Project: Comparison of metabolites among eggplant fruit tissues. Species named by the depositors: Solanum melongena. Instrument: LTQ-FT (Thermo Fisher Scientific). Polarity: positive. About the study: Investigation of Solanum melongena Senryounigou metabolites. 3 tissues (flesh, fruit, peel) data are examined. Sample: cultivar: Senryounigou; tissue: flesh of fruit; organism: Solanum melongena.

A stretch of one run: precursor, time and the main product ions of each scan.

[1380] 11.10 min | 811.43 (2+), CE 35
736.67 100
680.09 53
1164.61 17
788.21 16
681.15 16
737.68 14
666.13 13
793.64 10
723.11 9
1065.59 9
1165.70 8
1221.67 8
722.40 8
727.99 7
1066.54 4
789.19 4
1222.72 4
1166.62 4
994.48 4
308.34 4
667.17 3
456.36 3
792.77 3
671.48 2
538.34 2
1223.76 2
1136.49 2
626.41 2

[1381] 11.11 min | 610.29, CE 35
397.22 100
448.28 90
449.24 26
398.35 24
577.36 22
195.08 18
365.25 13
436.30 12
368.22 10
236.27 7
366.31 6
450.32 5
578.39 5
591.41 4
399.31 4
592.33 4
593.41 3
174.06 3
337.26 3
224.21 3
434.35 3
395.36 3
369.36 2
192.17 2
333.39 2
404.21 2
437.32 2
237.27 2

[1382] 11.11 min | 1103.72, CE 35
665.29 100
666.38 40
1043.51 39
1044.47 29
647.40 21
892.43 18
485.34 14
1083.53 11
486.18 10
859.49 9
667.31 9
1084.22 7
1084.85 7
1045.47 6
834.35 6
893.32 6
745.38 5
514.45 5
632.27 5
608.37 5
391.28 5
339.18 5
504.44 4
649.53 4
648.23 4
372.39 4
607.33 4
874.76 3

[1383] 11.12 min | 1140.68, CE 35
1081.65 100
1082.66 52
1121.54 37
1083.75 25
1122.82 22
1123.82 7
1011.54 5
1084.58 4
1010.58 4
1124.70 4
1112.77 4
1111.63 3
1054.59 3
1039.69 3
1053.67 2
1037.72 2
914.65 1
933.59 1
1056.06 1
1057.08 1
1094.91 1
1113.90 1
996.78 1
879.58 1
801.43 1

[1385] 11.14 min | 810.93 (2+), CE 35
737.10 100
736.35 93
680.10 88
1164.58 26
666.07 24
788.19 23
723.10 21
681.16 21
1165.64 18
722.35 16
1065.50 15
793.35 13
727.79 12
1221.57 11
994.43 9
1066.46 8
738.05 8
1222.63 7
667.22 7
789.13 6
794.25 6
995.65 5
1166.72 5
308.10 5
671.27 4
538.41 4
728.51 4
456.42 3

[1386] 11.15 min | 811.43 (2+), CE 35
736.65 100
679.85 34
680.51 31
737.56 22
1164.56 20
722.66 14
1165.55 13
787.91 11
681.22 11
666.66 10
788.69 10
1065.56 8
665.86 7
1221.66 6
994.53 6
793.64 6
1066.58 5
1222.71 4
727.72 4
1166.64 4
728.66 4
671.26 3
723.63 3
439.35 3
1223.73 3
792.79 3
780.57 3
738.74 2

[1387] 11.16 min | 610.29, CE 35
397.21 100
448.29 99
398.27 27
449.28 24
577.34 22
436.18 15
195.21 14
578.41 10
365.28 10
368.28 10
236.22 9
366.26 4
399.35 4
174.14 4
450.12 3
395.20 3
579.33 3
369.28 3
593.51 3
592.31 2
196.19 2
348.25 2
437.24 2
413.36 2
336.33 2
434.43 2
224.34 2
192.16 2

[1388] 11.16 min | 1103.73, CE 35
665.30 100
666.38 47
1043.49 37
1083.61 25
647.40 22
1044.61 20
1084.64 16
892.36 14
485.30 11
607.46 11
486.37 10
339.24 9
834.42 9
893.32 8
648.42 7
504.48 7
1085.70 6
1045.57 5
667.43 5
608.40 5
632.44 5
633.50 5
536.22 4
514.43 4
835.47 4
745.65 4
1086.56 4
1073.70 4

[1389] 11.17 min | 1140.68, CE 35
1081.62 100
1082.71 54
1121.72 28
1083.76 22
1122.77 20
1123.74 7
1124.75 4
1010.56 4
1053.57 3
914.25 3
879.65 3
1112.78 3
1011.62 2
1084.68 2
1096.92 2
1054.66 2
1078.16 1
969.57 1
1111.82 1
880.57 1
1023.19 1
721.52 1
874.52 1
1037.41 1

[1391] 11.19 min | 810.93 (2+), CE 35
736.64 100
680.11 63
1164.60 18
788.23 17
737.59 16
722.71 12
1165.55 12
666.73 10
665.94 9
1065.62 8
681.21 7
1221.72 7
1222.68 6
793.66 6
994.45 5
1166.51 5
727.84 4
789.02 4
1066.58 4
538.29 3
792.86 3
439.24 3
308.28 3
626.38 3
671.11 2
1223.58 2
723.60 2
995.51 2

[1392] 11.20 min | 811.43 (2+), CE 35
736.66 100
680.08 59
788.14 20
722.70 19
666.18 17
1164.60 17
1165.63 14
737.47 14
681.12 12
793.21 10
1065.62 8
1221.61 8
789.05 7
1222.62 6
738.14 6
1066.60 5
793.98 5
1166.65 5
723.65 4
727.45 4
994.50 4
667.16 3
728.11 3
1223.74 2
456.16 2
308.34 2
995.56 2
439.24 2

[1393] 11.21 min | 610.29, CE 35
397.28 100
448.29 92
449.29 22
577.29 22
398.29 22
195.19 16
436.23 15
365.30 13
368.32 12
236.17 9
578.31 7
366.41 5
399.21 4
395.30 4
592.42 3
434.31 3
369.29 3
396.27 3
593.37 3
437.33 3
174.26 3
450.29 2
224.20 2
348.39 2
336.38 2
381.46 2
192.10 2
404.17 2

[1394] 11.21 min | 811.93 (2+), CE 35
737.09 100
736.37 99
680.11 73
1164.59 35
788.15 30
722.47 20
681.04 18
665.90 16
1165.59 15
723.09 14
1065.55 14
1221.57 12
666.67 11
793.16 11
794.18 10
738.08 9
1166.58 9
789.07 8
308.24 7
1066.66 6
994.48 6
1222.65 5
456.26 5
995.44 5
727.75 5
728.73 5
1136.48 4
1067.64 4

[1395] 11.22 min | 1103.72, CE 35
665.39 100
1043.45 37
666.42 34
1044.48 27
647.35 24
1084.64 18
485.42 17
1083.70 17
486.38 16
892.42 15
1045.51 10
607.40 9
648.45 8
893.26 8
339.35 6
504.41 6
834.30 6
745.48 5
391.26 5
835.35 5
891.52 5
667.41 5
357.19 4
894.30 4
860.44 4
514.35 4
668.46 4
859.35 4

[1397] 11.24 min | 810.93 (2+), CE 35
737.06 100
736.40 95
680.10 94
666.18 33
1164.62 32
722.71 31
788.12 26
1165.60 20
681.16 17
793.14 16
1065.58 14
727.95 13
1221.61 13
738.05 9
1222.63 8
1066.56 8
994.48 7
794.20 7
1166.62 7
789.22 6
667.09 5
439.34 4
308.28 4
538.26 4
714.26 4
672.01 4
671.21 3
724.26 3

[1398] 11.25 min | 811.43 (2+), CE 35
736.60 100
680.09 62
737.59 23
788.34 22
1164.65 19
722.65 17
1165.62 12
665.88 11
666.60 10
681.23 10
793.20 8
1221.62 7
1065.48 7
794.05 6
723.47 5
727.73 5
1222.61 5
994.52 4
1166.72 4
1066.53 4
308.30 3
1223.74 3
995.49 2
439.29 2
538.46 2
682.36 2
1067.57 2
671.28 2

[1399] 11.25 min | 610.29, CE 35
448.29 100
397.26 100
398.32 23
449.27 23
577.37 22
365.28 14
195.09 12
436.16 11
578.34 10
368.21 10
236.16 8
366.34 5
592.38 4
450.23 4
369.30 4
434.20 3
437.22 3
380.27 3
174.16 3
399.42 2
579.40 2
336.01 2
395.48 2
593.49 2
354.20 2
333.19 2
413.23 2
348.45 2

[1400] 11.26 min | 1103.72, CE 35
665.35 100
666.29 41
1043.53 39
1083.55 25
1044.56 19
647.36 16
892.40 15
607.45 11
1084.57 11
485.27 9
486.36 8
667.51 8
834.35 7
339.20 6
893.35 6
1045.48 5
632.28 5
536.31 5
648.25 5
391.32 4
504.28 4
1085.59 4
745.49 4
860.67 3
746.46 3
619.42 3
514.26 3
894.45 3

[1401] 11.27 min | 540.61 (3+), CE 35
736.65 100
737.54 15
509.78 11
491.33 7
679.99 6
497.90 5
728.61 4
492.04 4
583.00 3
335.13 3
525.36 3
453.79 3
482.06 3
456.37 2
336.12 2
410.05 2
454.83 2
404.79 2
745.87 2
519.81 2
727.80 2
936.34 1
405.62 1
626.38 1
483.95 1
680.96 1
334.06 1
411.14 1

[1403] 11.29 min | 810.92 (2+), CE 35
737.10 100
736.42 86
680.10 86
666.17 30
788.08 27
1164.56 25
1165.62 19
681.09 18
722.36 17
1221.57 15
723.06 13
1065.59 11
793.77 11
727.69 9
1222.66 8
789.10 8
1066.53 6
994.45 5
666.97 5
728.61 4
1166.72 4
792.88 4
738.22 4
1223.59 3
657.48 3
456.36 3
1136.64 3
611.64 2

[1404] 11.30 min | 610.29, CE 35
397.28 100
448.30 92
449.32 28
577.30 26
398.29 24
195.07 17
436.23 13
368.23 11
236.31 9
365.26 9
578.32 9
366.27 4
192.24 4
437.26 4
395.46 4
450.21 3
434.33 3
591.44 3
196.14 3
399.38 2
174.19 2
223.97 2
348.22 2
579.48 2
413.50 2
404.01 2
592.48 2
336.26 2

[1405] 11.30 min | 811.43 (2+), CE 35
736.67 100
679.85 31
680.57 31
737.62 22
666.07 18
1164.57 16
788.11 16
722.65 13
1165.59 11
793.08 8
1065.53 8
1221.61 8
727.65 6
1222.59 6
681.52 5
1166.66 4
788.94 4
1066.66 4
994.49 4
794.22 4
667.10 4
723.49 3
1223.58 3
657.91 3
713.92 2
728.61 2
738.49 2
790.00 2

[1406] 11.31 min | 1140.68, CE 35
1081.68 100
1082.69 50
1121.61 32
1083.68 24
1122.58 18
1123.52 11
1010.57 7
1011.56 5
1053.61 4
1084.66 3
1124.74 3
1111.88 2
1054.68 2
996.22 2
1112.65 2
879.77 1
880.77 1
1056.99 1
924.95 1
914.52 1
965.80 1
1037.71 1

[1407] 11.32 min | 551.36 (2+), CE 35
778.42 100
324.29 96
779.47 38
988.53 25
438.25 18
210.18 13
780.40 13
750.83 12
494.95 11
989.40 10
632.20 10
325.26 10
874.46 9
875.49 8
860.55 8
211.08 7
389.99 7
533.39 6
859.26 6
485.92 6
185.22 5
532.22 5
720.41 5
633.21 5
923.56 4
721.43 4
470.45 4
971.77 4

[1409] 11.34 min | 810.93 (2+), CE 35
736.39 100
680.15 97
736.99 89
1164.62 37
666.21 29
737.64 25
722.79 22
681.09 21
1165.62 18
788.66 18
787.87 15
793.28 13
1221.67 13
1065.56 12
1222.69 11
728.05 10
1066.55 9
794.20 7
994.58 6
666.96 6
1166.63 6
1223.64 5
308.38 5
421.28 4
723.45 4
1136.68 4
995.42 4
538.50 3

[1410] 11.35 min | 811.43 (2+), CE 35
736.66 100
680.05 56
737.57 20
1164.56 20
722.75 19
666.08 17
788.17 15
681.00 14
1165.56 13
793.31 11
1065.52 9
994.56 7
1222.69 7
1221.59 6
667.04 5
789.14 5
1166.68 4
723.64 4
1066.67 4
794.06 4
727.79 4
308.19 4
439.27 3
456.28 2
538.47 2
728.61 2
995.62 2
738.46 2

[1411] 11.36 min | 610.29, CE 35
448.27 100
397.24 97
398.24 25
449.29 24
577.36 22
436.14 15
195.12 14
365.23 12
578.33 10
368.27 9
236.17 8
450.29 5
592.44 4
366.38 4
591.42 4
224.27 3
399.28 3
437.19 3
579.41 2
196.18 2
593.43 2
434.37 2
395.31 2
381.40 2
174.08 2
369.33 2
413.15 2
336.45 2

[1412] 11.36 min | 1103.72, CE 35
665.29 100
666.30 49
1043.39 30
1083.66 30
1044.50 27
647.37 23
485.43 17
1084.64 16
892.51 15
486.32 13
648.44 12
607.40 10
1085.69 10
632.34 9
339.34 9
667.39 8
536.61 7
834.36 7
1045.63 6
608.36 6
860.39 5
745.49 5
893.51 5
859.34 4
487.34 4
875.43 4
504.36 4
891.52 3

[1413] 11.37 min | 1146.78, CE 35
1101.53 100
1102.50 10
1043.15 7
1044.01 3
647.72 2
1083.66 2
892.42 1
1068.52 1
859.41 1

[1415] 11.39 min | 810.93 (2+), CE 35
736.66 100
680.12 60
1164.61 22
666.12 19
737.57 19
681.03 18
788.68 15
1165.60 13
722.49 12
787.99 11
723.16 11
1065.55 9
1221.62 8
793.11 8
1222.64 7
1066.52 6
994.52 5
728.58 5
538.39 4
1166.71 4
727.54 4
794.09 4
308.31 3
1067.58 3
724.21 3
667.01 3
1136.63 2
421.34 2
